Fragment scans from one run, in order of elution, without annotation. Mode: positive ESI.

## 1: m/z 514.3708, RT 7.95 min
431.320 / 0.051
514.371 / 1.000

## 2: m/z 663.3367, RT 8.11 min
543.388 / 0.043
663.336 / 1.000

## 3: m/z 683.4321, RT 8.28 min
683.434 / 1.000

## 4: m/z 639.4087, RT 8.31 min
639.407 / 1.000

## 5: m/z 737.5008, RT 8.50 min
737.341 / 0.025
737.500 / 1.000

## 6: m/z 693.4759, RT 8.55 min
693.474 / 1.000

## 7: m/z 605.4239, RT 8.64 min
605.425 / 1.000

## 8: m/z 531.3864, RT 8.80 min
296.324 / 0.033
531.386 / 1.000

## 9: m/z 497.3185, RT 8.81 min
133.084 / 0.105
144.077 / 0.084
166.088 / 0.072
177.108 / 0.099
188.100 / 0.059
333.192 / 0.095
377.211 / 0.068
481.263 / 0.051
494.811 / 0.138
497.318 / 1.000

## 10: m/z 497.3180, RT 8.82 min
133.084 / 0.074
144.075 / 0.094
166.089 / 0.091
177.111 / 0.078
333.191 / 0.094
494.307 / 0.142
497.318 / 1.000

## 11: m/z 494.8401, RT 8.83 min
133.085 / 0.375
144.073 / 0.314
166.089 / 0.352
282.276 / 1.000
283.275 / 0.481
377.215 / 0.481

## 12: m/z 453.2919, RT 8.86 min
177.110 / 0.202
221.136 / 0.156
453.292 / 1.000

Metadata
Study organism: Homo sapiens
Instrument: maXis
Sample: health: no asthma; material: child mattress dust
Data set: Mattress Dust
Repository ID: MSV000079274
